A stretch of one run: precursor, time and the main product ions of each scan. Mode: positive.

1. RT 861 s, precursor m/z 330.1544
[145.068,43]
[186.045,100]
[207.081,34]
[238.297,17]
[244.909,12]
[255.243,11]
[256.288,20]
[258.086,26]
[268.311,59]
[269.287,26]
[270.267,99]
[272.114,24]
[288.004,12]
[294.221,17]
[295.162,12]
[311.272,47]
[312.251,78]
[313.216,49]

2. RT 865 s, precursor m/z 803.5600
[203.093,6]
[204.108,3]
[219.163,100]
[220.163,74]
[221.163,17]
[561.246,2]
[562.263,2]
[618.313,2]
[728.932,2]
[730.293,12]
[784.769,5]
[785.771,19]
[786.511,64]

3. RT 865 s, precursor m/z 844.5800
[264.313,32]
[442.451,26]
[505.166,41]
[544.439,33]
[590.471,39]
[626.217,81]
[644.371,35]
[728.230,15]
[748.165,21]
[764.442,19]
[770.670,16]
[785.504,46]
[788.279,16]
[808.238,24]
[817.515,24]
[825.593,25]
[826.450,100]
[827.462,34]

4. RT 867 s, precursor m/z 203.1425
[91.112,6]
[119.131,12]
[123.151,14]
[133.121,6]
[135.098,7]
[142.966,32]
[145.128,14]
[147.090,12]
[157.056,12]
[159.200,13]
[161.209,61]
[162.018,8]
[163.093,6]
[175.173,100]
[185.139,55]
[188.171,14]
[192.967,11]

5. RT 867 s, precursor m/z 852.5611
[465.396,8]
[551.371,7]
[552.361,13]
[618.282,5]
[639.607,12]
[763.968,7]
[765.532,46]
[767.223,6]
[778.410,5]
[789.886,5]
[792.424,11]
[796.544,39]
[806.521,7]
[808.656,12]
[819.001,6]
[834.446,100]
[835.361,17]
[839.738,10]

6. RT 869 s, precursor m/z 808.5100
[152.007,5]
[153.011,1]
[219.174,3]
[220.178,2]
[241.156,3]
[242.160,2]
[370.174,10]
[371.177,11]
[372.180,4]
[588.341,2]
[589.344,8]
[590.347,8]
[808.514,100]

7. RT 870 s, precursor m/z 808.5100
[241.141,10]
[242.136,6]
[370.151,46]
[371.154,45]
[372.133,15]
[588.357,34]
[589.343,100]
[590.304,74]

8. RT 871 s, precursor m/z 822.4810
[300.075,12]
[343.110,5]
[386.114,10]
[518.147,27]
[519.030,3]
[548.129,3]
[604.263,100]
[622.195,2]
[737.483,4]
[762.291,4]
[763.642,4]
[764.704,3]
[766.359,41]
[803.627,3]
[804.482,5]
[805.464,6]

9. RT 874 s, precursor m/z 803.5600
[203.175,7]
[204.188,4]
[219.137,100]
[220.143,76]
[221.147,22]
[506.012,3]
[561.337,4]
[562.264,3]
[618.279,3]
[674.517,2]
[729.490,7]
[730.445,14]
[784.556,6]
[785.751,25]
[786.511,64]

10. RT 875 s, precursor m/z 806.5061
[241.135,6]
[370.177,36]
[588.342,75]
[806.516,100]

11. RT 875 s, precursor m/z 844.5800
[408.424,95]
[457.104,22]
[600.498,40]
[617.753,27]
[626.432,32]
[645.115,40]
[727.000,46]
[759.414,47]
[760.045,34]
[768.931,25]
[772.703,31]
[784.465,80]
[785.963,100]
[786.975,49]
[797.964,22]
[809.733,25]
[812.230,28]
[826.601,61]

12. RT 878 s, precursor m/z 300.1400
[155.104,7]
[165.169,6]
[168.018,6]
[172.193,9]
[199.126,5]
[200.211,3]
[240.181,4]
[245.254,2]
[252.103,5]
[255.308,11]
[258.893,9]
[264.028,3]
[265.193,6]
[272.188,4]
[282.056,53]
[283.234,100]

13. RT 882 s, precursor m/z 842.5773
[485.166,34]
[486.239,30]
[535.195,43]
[656.623,27]
[687.031,32]
[706.005,36]
[757.200,100]
[758.066,42]
[767.930,42]
[782.412,40]
[783.375,44]
[784.410,34]
[796.621,39]
[798.883,36]
[804.867,30]
[806.593,55]
[807.524,37]
[824.478,99]

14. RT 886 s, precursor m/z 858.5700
[184.159,55]
[640.322,49]
[726.490,23]
[742.437,50]
[758.692,29]
[773.250,96]
[774.153,36]
[776.649,45]
[798.056,45]
[799.267,82]
[800.271,100]
[801.222,57]
[802.502,30]
[820.386,35]
[822.565,68]
[826.792,43]
[840.506,85]
[841.709,75]

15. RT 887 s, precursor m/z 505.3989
[283.032,6]
[320.895,7]
[385.337,20]
[389.004,8]
[407.173,100]
[408.368,14]
[420.982,10]
[444.937,21]
[446.197,9]
[447.122,12]
[447.914,9]
[469.188,17]
[470.220,19]
[486.259,7]
[487.411,53]
[488.342,28]
[496.756,57]
[497.535,20]

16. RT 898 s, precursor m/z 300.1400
[99.090,6]
[138.145,9]
[146.015,12]
[167.924,5]
[171.103,5]
[200.119,5]
[201.004,13]
[209.206,6]
[240.962,17]
[242.729,6]
[245.157,11]
[254.084,9]
[256.909,5]
[258.141,12]
[258.772,12]
[270.024,25]
[282.269,45]
[283.297,100]

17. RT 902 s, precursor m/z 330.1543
[145.016,27]
[186.099,100]
[207.048,17]
[213.187,10]
[238.226,12]
[255.207,10]
[256.259,10]
[258.202,23]
[268.334,51]
[269.274,28]
[270.128,64]
[270.929,22]
[272.135,19]
[273.152,10]
[293.784,13]
[311.259,26]
[312.252,50]
[313.200,26]

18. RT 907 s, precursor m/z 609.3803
[327.194,7]
[363.054,12]
[367.366,8]
[419.222,54]
[469.375,11]
[475.193,100]
[483.321,9]
[521.787,7]
[546.178,9]
[549.083,22]
[551.054,14]
[553.259,7]
[565.247,12]
[573.289,10]
[579.409,8]
[590.261,7]
[591.404,52]
[592.425,11]

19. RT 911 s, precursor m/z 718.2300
[149.045,15]
[223.063,15]
[237.079,86]
[238.080,22]
[239.077,32]
[266.998,28]
[281.051,44]
[283.048,20]
[285.010,21]
[341.018,56]
[342.018,27]
[343.015,56]
[355.070,86]
[356.070,42]
[357.068,100]
[359.030,19]
[361.025,19]
[431.087,15]

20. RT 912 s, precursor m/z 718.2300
[297.102,5]
[355.132,8]
[356.998,11]
[371.087,12]
[372.129,6]
[373.055,14]
[429.018,28]
[430.054,24]
[431.038,58]
[445.099,14]
[446.208,11]
[447.083,31]
[521.109,7]
[653.206,13]
[667.326,7]
[668.490,22]
[669.113,100]
[683.122,61]

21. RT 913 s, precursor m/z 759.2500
[281.126,28]
[282.084,28]
[459.203,28]
[504.088,33]
[524.938,25]
[589.628,23]
[594.198,25]
[643.168,22]
[674.019,70]
[698.626,34]
[699.442,69]
[700.543,100]
[701.405,74]
[723.095,58]
[723.918,26]
[740.874,79]
[741.667,64]
[742.396,45]

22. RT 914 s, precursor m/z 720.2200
[357.085,11]
[358.111,7]
[373.084,12]
[374.060,6]
[375.176,7]
[429.053,6]
[430.106,10]
[431.098,37]
[432.101,27]
[433.055,31]
[447.141,22]
[448.178,11]
[449.153,21]
[655.179,15]
[670.290,21]
[671.158,100]
[684.605,5]
[685.289,62]

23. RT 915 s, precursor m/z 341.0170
[310.969,1]
[324.986,20]
[326.967,1]
[341.018,100]

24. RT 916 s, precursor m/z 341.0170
[81.096,6]
[95.098,10]
[97.125,8]
[151.045,7]
[239.127,8]
[253.019,7]
[267.275,11]
[280.334,6]
[281.212,22]
[283.201,7]
[285.313,24]
[299.075,8]
[305.282,24]
[322.283,20]
[323.268,96]
[324.382,19]
[325.117,100]
[325.960,55]

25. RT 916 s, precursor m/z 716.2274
[147.066,6]
[149.045,10]
[163.061,3]
[207.032,4]
[221.084,5]
[223.064,14]
[225.042,6]
[237.079,64]
[266.999,18]
[281.051,27]
[285.010,16]
[299.062,10]
[311.099,3]
[341.018,57]
[355.070,100]
[359.029,22]
[371.100,4]
[429.088,14]

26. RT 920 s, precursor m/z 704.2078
[147.066,3]
[149.045,5]
[207.032,7]
[223.064,31]
[225.044,9]
[266.999,20]
[281.051,35]
[285.009,20]
[297.082,3]
[299.061,15]
[341.018,31]
[355.070,100]
[359.028,12]
[371.101,5]
[429.088,8]

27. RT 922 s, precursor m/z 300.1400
[89.113,6]
[128.152,6]
[129.086,9]
[182.027,6]
[190.082,7]
[204.918,10]
[206.142,10]
[210.120,6]
[222.232,9]
[241.236,7]
[241.982,26]
[242.965,47]
[245.261,8]
[253.203,17]
[265.281,7]
[273.846,7]
[282.147,70]
[283.284,100]

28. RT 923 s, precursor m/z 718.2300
[125.000,3]
[184.073,100]
[185.077,4]
[223.065,4]
[237.079,14]
[238.081,2]
[239.077,4]
[239.110,2]
[267.000,4]
[281.052,6]
[285.009,3]
[299.062,3]
[341.016,6]
[343.018,7]
[355.070,12]
[356.067,9]
[357.069,13]
[431.090,3]

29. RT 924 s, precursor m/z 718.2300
[184.064,37]
[355.096,7]
[357.155,12]
[371.105,11]
[373.116,15]
[429.068,27]
[430.054,18]
[431.035,51]
[445.121,12]
[446.113,12]
[447.146,28]
[521.120,7]
[653.216,9]
[667.558,7]
[668.989,100]
[683.169,44]
[699.671,9]
[700.726,7]

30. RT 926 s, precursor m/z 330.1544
[73.090,4]
[95.110,2]
[145.150,6]
[171.025,2]
[186.013,22]
[207.110,6]
[213.138,2]
[236.887,2]
[245.238,2]
[258.117,6]
[270.211,11]
[270.945,3]
[272.073,4]
[294.082,2]
[311.194,4]
[312.242,10]
[313.210,8]
[330.151,100]

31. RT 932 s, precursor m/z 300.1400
[80.993,4]
[104.116,7]
[109.110,3]
[139.088,3]
[154.195,3]
[170.112,3]
[205.193,7]
[213.804,9]
[216.136,7]
[227.166,8]
[240.102,15]
[241.167,9]
[245.117,5]
[255.202,7]
[258.158,7]
[259.321,4]
[282.256,44]
[283.214,100]

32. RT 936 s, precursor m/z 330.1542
[145.190,3]
[157.145,1]
[171.064,2]
[183.168,2]
[186.106,19]
[207.152,8]
[237.187,3]
[255.237,4]
[258.126,4]
[269.286,5]
[270.209,14]
[271.003,1]
[272.131,6]
[288.291,1]
[311.339,2]
[312.265,8]
[313.301,5]
[330.153,100]

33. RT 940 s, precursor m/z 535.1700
[209.251,10]
[237.140,8]
[371.180,7]
[387.109,8]
[393.020,9]
[449.367,7]
[450.301,12]
[475.179,27]
[477.091,43]
[479.333,10]
[491.011,8]
[499.036,25]
[503.310,15]
[516.446,20]
[517.312,100]
[518.296,30]
[526.872,37]
[527.511,8]

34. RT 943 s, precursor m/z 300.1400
[83.055,7]
[128.013,9]
[171.222,8]
[188.078,7]
[204.190,11]
[214.942,16]
[225.170,13]
[226.118,15]
[239.171,7]
[240.131,47]
[240.989,21]
[242.107,25]
[243.275,11]
[254.317,10]
[255.319,11]
[256.155,14]
[282.227,70]
[283.162,100]

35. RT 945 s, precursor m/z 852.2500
[281.049,7]
[355.054,27]
[356.070,15]
[357.035,19]
[371.055,8]
[372.078,6]
[373.044,6]
[429.134,7]
[431.027,7]
[445.064,7]
[446.115,7]
[447.095,10]
[503.030,5]
[504.114,8]
[505.051,9]
[579.062,7]
[816.350,20]
[817.185,100]

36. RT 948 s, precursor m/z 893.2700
[356.096,25]
[445.792,32]
[459.668,28]
[607.665,75]
[650.782,40]
[656.780,66]
[664.691,29]
[756.518,54]
[781.546,44]
[785.656,49]
[808.374,54]
[832.757,39]
[834.202,75]
[835.460,100]
[849.010,31]
[850.410,34]
[857.437,47]
[875.705,91]

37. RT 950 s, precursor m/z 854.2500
[281.051,4]
[355.049,10]
[356.188,12]
[357.034,23]
[358.068,10]
[359.102,8]
[373.118,10]
[374.078,5]
[431.082,5]
[433.173,4]
[447.093,9]
[448.254,5]
[505.145,6]
[506.149,6]
[507.234,4]
[521.183,7]
[817.614,8]
[819.060,100]

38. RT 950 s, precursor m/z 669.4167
[311.736,4]
[330.095,4]
[366.261,4]
[369.242,7]
[458.195,5]
[469.304,5]
[470.422,6]
[511.072,3]
[513.088,6]
[557.202,4]
[585.045,20]
[611.287,42]
[613.307,100]
[633.402,10]
[634.401,5]
[641.247,5]
[650.948,22]
[651.666,20]

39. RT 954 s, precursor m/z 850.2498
[149.046,10]
[182.082,7]
[184.074,8]
[202.191,6]
[223.064,11]
[267.000,25]
[281.051,40]
[281.930,7]
[285.009,21]
[299.063,17]
[318.849,7]
[341.018,44]
[344.978,7]
[355.069,100]
[359.028,18]
[429.090,10]
[560.446,8]
[709.188,7]

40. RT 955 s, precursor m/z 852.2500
[281.029,8]
[282.972,4]
[355.034,22]
[356.085,14]
[357.033,14]
[371.124,9]
[429.052,6]
[431.123,7]
[445.066,10]
[446.140,5]
[447.088,6]
[504.118,4]
[505.122,10]
[521.129,5]
[577.150,4]
[579.103,7]
[815.544,7]
[817.093,100]

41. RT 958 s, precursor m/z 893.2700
[599.186,15]
[607.491,100]
[610.612,9]
[632.582,11]
[655.432,26]
[697.574,23]
[698.420,13]
[798.598,9]
[808.418,8]
[816.690,9]
[833.427,16]
[835.573,11]
[836.604,18]
[837.476,18]
[855.683,11]
[857.355,9]
[872.041,8]
[876.238,17]

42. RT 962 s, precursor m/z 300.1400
[81.050,31]
[100.133,8]
[129.035,10]
[164.995,15]
[184.201,17]
[188.203,11]
[208.267,13]
[213.138,23]
[214.956,36]
[217.148,22]
[223.002,21]
[240.227,22]
[240.917,9]
[259.001,16]
[265.112,8]
[272.276,13]
[283.235,100]
[284.036,16]

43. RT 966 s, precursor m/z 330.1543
[73.093,10]
[186.119,99]
[207.135,46]
[244.899,13]
[254.218,10]
[255.233,12]
[256.178,17]
[258.174,11]
[267.020,11]
[268.298,53]
[269.221,23]
[270.197,100]
[271.246,12]
[272.174,25]
[294.173,9]
[311.271,19]
[312.166,48]
[313.265,25]

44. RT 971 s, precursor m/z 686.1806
[207.032,11]
[209.011,2]
[223.064,58]
[225.043,14]
[266.999,13]
[281.051,67]
[285.009,12]
[297.082,6]
[299.062,28]
[341.017,15]
[355.070,100]
[359.028,7]
[371.101,5]
[429.088,17]

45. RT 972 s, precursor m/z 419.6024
[100.203,19]
[345.613,12]
[346.563,100]
[347.323,3]

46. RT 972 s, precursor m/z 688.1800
[207.033,16]
[223.063,85]
[224.064,21]
[225.058,34]
[266.999,12]
[281.051,81]
[282.052,31]
[283.048,51]
[285.009,16]
[299.061,31]
[301.058,19]
[341.016,13]
[343.015,16]
[355.070,97]
[356.070,55]
[357.068,100]
[429.088,12]
[431.087,23]

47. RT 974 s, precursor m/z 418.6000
[101.101,4]
[344.665,5]
[345.984,100]

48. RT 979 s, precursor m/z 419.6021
[100.112,100]
[101.115,6]
[119.129,11]

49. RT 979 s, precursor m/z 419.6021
[100.205,19]
[346.573,100]
[347.594,17]

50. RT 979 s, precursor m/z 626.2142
[150.052,5]
[155.962,4]
[169.218,5]
[207.034,7]
[223.063,32]
[237.080,8]
[262.249,5]
[266.998,13]
[281.051,30]
[285.009,13]
[299.061,12]
[341.018,23]
[355.069,100]
[359.029,8]
[379.795,5]
[429.088,6]
[441.720,6]
[574.334,5]

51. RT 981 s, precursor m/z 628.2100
[223.105,3]
[225.031,3]
[355.231,10]
[356.041,8]
[357.020,11]
[371.028,39]
[372.055,36]
[373.058,100]
[383.295,3]
[415.307,3]
[445.141,11]
[446.121,9]
[447.027,41]
[470.304,4]
[520.218,3]
[521.138,11]
[610.450,6]
[611.372,19]

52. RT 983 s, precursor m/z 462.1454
[113.138,4]
[147.065,10]
[149.045,11]
[150.044,5]
[261.996,5]
[302.223,5]
[341.017,30]
[342.017,100]
[359.029,13]
[360.028,31]
[430.088,26]

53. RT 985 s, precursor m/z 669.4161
[609.311,2]
[611.286,100]
[613.101,26]
[624.888,3]
[633.352,5]
[651.539,4]
[669.409,45]

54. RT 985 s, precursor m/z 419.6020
[100.092,100]
[101.074,4]
[119.110,3]
[127.154,14]
[149.143,6]
[275.134,14]
[293.181,6]
[359.220,2]
[360.742,4]
[401.347,3]
[402.308,2]

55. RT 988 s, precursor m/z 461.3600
[99.061,42]
[113.125,8]
[141.056,76]
[148.996,7]
[155.198,61]
[289.069,100]
[303.258,60]
[307.275,38]
[321.173,26]
[445.183,3]

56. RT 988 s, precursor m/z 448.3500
[85.094,17]
[86.094,5]
[99.096,14]
[141.143,46]
[142.119,26]
[148.980,6]
[149.994,3]
[289.074,36]
[290.114,53]
[307.160,9]
[308.198,17]
[344.116,3]
[431.309,8]
[432.022,100]

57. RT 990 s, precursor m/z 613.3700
[444.180,8]
[445.184,10]
[499.239,5]
[500.243,47]
[501.245,100]
[556.305,5]
[557.308,27]

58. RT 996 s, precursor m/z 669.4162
[306.083,5]
[313.000,4]
[369.115,21]
[424.382,4]
[483.378,6]
[555.334,4]
[557.188,8]
[585.765,4]
[587.128,8]
[604.008,9]
[606.305,5]
[609.476,6]
[611.280,68]
[613.195,100]
[614.096,7]
[633.506,7]
[650.595,7]
[651.413,9]

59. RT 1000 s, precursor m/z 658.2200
[163.060,7]
[237.079,100]
[238.080,30]
[239.076,41]
[311.098,5]
[312.099,2]
[313.096,4]

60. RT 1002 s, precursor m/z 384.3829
[100.148,13]
[311.339,57]
[384.378,100]

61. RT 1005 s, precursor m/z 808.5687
[184.045,17]
[222.069,4]
[477.337,4]
[537.242,16]
[550.418,2]
[606.399,5]
[620.624,4]
[621.432,28]
[622.488,2]
[648.484,15]
[649.475,57]
[650.413,100]
[651.053,3]
[666.437,23]
[678.466,4]
[694.433,3]
[762.583,11]

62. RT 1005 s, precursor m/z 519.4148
[97.000,64]
[109.101,89]
[135.118,70]
[178.961,64]
[276.885,64]
[303.817,69]
[363.838,59]
[385.177,100]
[405.778,62]
[421.691,75]

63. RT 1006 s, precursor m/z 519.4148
[239.158,12]
[311.367,21]
[403.013,20]
[434.820,16]
[437.146,16]
[445.206,22]
[451.151,13]
[459.245,44]
[460.237,15]
[461.105,49]
[476.966,19]
[483.098,14]
[484.363,15]
[487.430,16]
[496.901,13]
[501.390,100]
[502.327,53]
[510.860,14]

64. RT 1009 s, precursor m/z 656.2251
[237.069,15]
[311.115,3]
[439.350,2]
[445.134,2]
[605.909,3]
[607.142,100]
[639.657,5]

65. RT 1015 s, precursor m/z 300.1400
[91.022,6]
[137.099,4]
[165.929,5]
[169.032,4]
[201.168,10]
[210.084,4]
[214.874,22]
[226.170,4]
[237.032,4]
[240.124,8]
[242.128,10]
[245.188,4]
[258.160,5]
[258.937,5]
[265.173,17]
[272.139,5]
[282.312,40]
[283.222,100]

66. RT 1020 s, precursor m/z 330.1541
[127.131,1]
[145.157,4]
[186.076,20]
[187.130,1]
[207.096,7]
[237.161,4]
[238.209,2]
[245.124,1]
[256.225,3]
[258.097,3]
[267.158,3]
[268.335,15]
[272.201,5]
[273.110,3]
[311.120,3]
[312.168,11]
[313.062,4]
[330.156,100]

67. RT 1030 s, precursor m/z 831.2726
[184.104,38]
[388.134,12]
[465.477,39]
[487.242,19]
[502.443,12]
[576.475,13]
[577.355,15]
[647.529,18]
[686.576,27]
[711.642,100]
[770.389,12]
[771.539,55]
[772.636,31]
[773.528,12]
[785.613,21]
[794.617,20]
[813.025,17]
[813.734,13]

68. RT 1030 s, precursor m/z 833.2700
[465.501,97]
[466.524,38]
[532.417,39]
[533.486,31]
[611.158,40]
[648.569,54]
[658.003,36]
[659.424,47]
[673.668,31]
[675.651,47]
[701.691,35]
[733.529,48]
[748.114,78]
[774.823,54]
[775.551,73]
[787.567,41]
[797.321,81]
[815.726,100]

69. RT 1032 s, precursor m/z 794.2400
[280.967,6]
[283.056,6]
[357.154,7]
[371.021,5]
[373.117,12]
[431.044,15]
[433.080,12]
[448.051,6]
[449.077,9]
[504.176,9]
[505.087,25]
[506.076,16]
[507.004,22]
[521.089,6]
[523.150,7]
[744.016,12]
[745.141,100]
[759.061,37]

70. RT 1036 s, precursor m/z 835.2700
[184.013,5]
[358.147,5]
[398.184,3]
[648.430,7]
[675.512,5]
[677.359,6]
[689.468,36]
[690.477,100]
[691.431,12]
[718.435,9]
[719.483,14]
[734.494,4]
[735.585,10]
[776.996,4]
[777.680,7]
[789.597,20]
[810.691,4]
[817.623,7]

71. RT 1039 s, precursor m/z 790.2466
[280.975,18]
[299.015,3]
[341.015,5]
[355.005,18]
[371.065,17]
[429.044,31]
[445.040,22]
[503.024,72]
[519.144,12]
[593.049,2]
[692.578,2]
[739.512,6]
[741.040,100]
[755.060,30]
[758.481,15]

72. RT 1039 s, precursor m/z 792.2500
[281.144,12]
[283.097,7]
[355.036,9]
[371.182,14]
[429.149,9]
[430.212,10]
[431.045,18]
[445.126,7]
[447.161,8]
[503.071,10]
[504.054,15]
[505.091,36]
[521.282,9]
[727.149,6]
[742.009,21]
[743.178,100]
[757.265,26]
[760.672,7]

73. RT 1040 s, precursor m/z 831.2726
[388.333,24]
[501.500,22]
[560.459,26]
[586.437,41]
[613.425,22]
[614.429,41]
[629.380,44]
[630.417,56]
[643.455,32]
[644.550,77]
[645.551,24]
[672.459,21]
[673.476,71]
[688.447,25]
[689.549,85]
[771.661,100]
[772.606,28]
[785.504,54]

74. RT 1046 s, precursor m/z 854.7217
[448.254,4]
[492.311,16]
[584.160,27]
[598.296,2]
[628.316,6]
[670.699,3]
[671.563,2]
[740.598,6]
[741.608,3]
[774.566,3]
[794.505,8]
[795.576,15]
[796.669,100]
[802.481,8]
[804.507,4]
[836.466,4]
[837.595,9]

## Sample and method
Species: Homo sapiens
MS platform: LTQ Velos ETD
Study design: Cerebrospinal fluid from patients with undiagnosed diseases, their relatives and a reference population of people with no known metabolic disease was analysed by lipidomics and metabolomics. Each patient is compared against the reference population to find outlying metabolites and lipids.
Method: LC-MS/MS lipidomics, positive mode
Material: cerebrospinal fluid
Clinical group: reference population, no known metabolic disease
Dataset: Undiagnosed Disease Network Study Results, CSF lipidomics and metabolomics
